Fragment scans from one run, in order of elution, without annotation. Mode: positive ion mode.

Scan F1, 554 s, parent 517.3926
m/z | Abund
78.0981 | 25
78.1033 | 28
194.9953 | 21
196.9744 | 23
197.0118 | 120
198.9914 | 78
210.9906 | 44
213.0068 | 277
214.9859 | 483
225.0433 | 74
229.0017 | 1000
230.9812 | 117
232.9957 | 66
239.0586 | 128
241.0380 | 108
247.0125 | 86
248.9917 | 40
255.0536 | 129
257.0331 | 265
283.0865 | 31
312.3659 | 26
517.3921 | 961

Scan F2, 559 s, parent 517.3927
m/z | Abund
78.1047 | 29
196.9756 | 23
197.0112 | 117
198.9917 | 98
210.9907 | 61
212.9717 | 22
213.0067 | 216
214.9859 | 461
224.8221 | 24
225.0430 | 71
229.0016 | 1000
230.9811 | 126
232.9969 | 81
239.0584 | 117
241.0378 | 86
247.0111 | 97
248.9924 | 42
252.0175 | 26
255.0538 | 142
257.0328 | 186
312.3726 | 22
517.3925 | 724

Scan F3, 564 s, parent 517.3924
m/z | Abund
78.1029 | 28
78.1078 | 20
196.9756 | 27
197.0113 | 115
198.9912 | 85
210.9908 | 61
213.0066 | 240
214.9858 | 490
225.0434 | 89
229.0017 | 1000
230.9808 | 148
232.9968 | 46
239.0588 | 91
241.0383 | 84
247.0121 | 85
248.9912 | 37
252.0177 | 43
255.0535 | 139
257.0325 | 194
267.0897 | 33
283.0841 | 29
517.3926 | 728

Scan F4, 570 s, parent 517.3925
m/z | Abund
194.9960 | 21
197.0119 | 111
198.9914 | 102
210.9915 | 82
213.0067 | 245
214.9858 | 447
225.0432 | 50
229.0017 | 1000
230.9807 | 146
232.9965 | 52
239.0589 | 128
241.0383 | 94
247.0120 | 91
248.9920 | 39
252.0185 | 33
255.0546 | 152
257.0324 | 236
312.3587 | 21
452.6771 | 21
517.3918 | 874

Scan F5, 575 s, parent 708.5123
m/z | Abund
78.1113 | 64
169.0774 | 45
207.1794 | 51
209.1574 | 47
327.0781 | 127
330.1246 | 48
353.0610 | 52
383.1409 | 241
439.2042 | 500
495.2664 | 1000
551.3297 | 465
607.3890 | 475
652.3474 | 51
663.4529 | 453

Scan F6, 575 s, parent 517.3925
m/z | Abund
78.1086 | 22
194.9958 | 34
196.9756 | 32
197.0113 | 127
198.9912 | 80
210.9914 | 44
213.0066 | 212
214.9859 | 462
225.0432 | 59
229.0016 | 1000
230.9810 | 115
232.9958 | 83
239.0586 | 90
241.0384 | 101
247.0123 | 112
248.9911 | 42
252.0171 | 25
255.0539 | 148
257.0335 | 211
267.0910 | 22
275.0431 | 29
517.3923 | 618

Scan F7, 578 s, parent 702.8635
m/z | Abund
90.9767 | 383
158.9642 | 484
226.9516 | 1000
294.9383 | 49
362.9262 | 188
430.9131 | 70

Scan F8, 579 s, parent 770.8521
m/z | Abund
90.9767 | 350
158.9642 | 467
226.9518 | 1000
294.9388 | 33
362.9269 | 185
430.9141 | 113

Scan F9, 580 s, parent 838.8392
m/z | Abund
90.9768 | 291
158.9643 | 439
226.9517 | 1000
294.9388 | 46
362.9268 | 236
430.9139 | 213
498.9031 | 21

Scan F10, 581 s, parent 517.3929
m/z | Abund
197.0117 | 100
198.9911 | 75
210.9915 | 47
213.0066 | 204
214.9859 | 467
225.0431 | 74
229.0017 | 1000
230.9816 | 117
232.9962 | 77
236.0220 | 22
239.0585 | 112
241.0386 | 86
247.0124 | 93
252.0177 | 26
255.0533 | 110
257.0327 | 188
267.0898 | 25
517.3923 | 694

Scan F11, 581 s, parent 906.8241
m/z | Abund
90.9768 | 318
158.9643 | 437
226.9517 | 1000
294.9385 | 20
362.9262 | 199
430.9145 | 149
498.9028 | 25

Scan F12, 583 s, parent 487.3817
m/z | Abund
78.1067 | 44
78.1105 | 45
91.0575 | 38
134.0995 | 27
180.9607 | 28
183.8080 | 28
209.0481 | 1000
251.0949 | 364
312.3895 | 28
379.7833 | 27
461.3272 | 49
487.3823 | 41

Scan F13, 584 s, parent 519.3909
m/z | Abund
90.9769 | 76
198.0115 | 49
199.0087 | 96
200.9881 | 76
212.9879 | 53
214.0074 | 58
214.9864 | 88
215.0044 | 153
215.9857 | 139
216.9831 | 256
229.0019 | 248
230.0017 | 292
230.9989 | 709
232.9776 | 65
234.9935 | 87
241.0558 | 86
248.0120 | 48
249.0101 | 66
257.0525 | 86
258.0329 | 74
259.0308 | 152
519.3917 | 1000

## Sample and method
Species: Escherichia coli
Acquired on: Q Exactive
Strain: Nissle
Method: chelomics
Treatment: domoic acid
Material: culture extract
Dataset: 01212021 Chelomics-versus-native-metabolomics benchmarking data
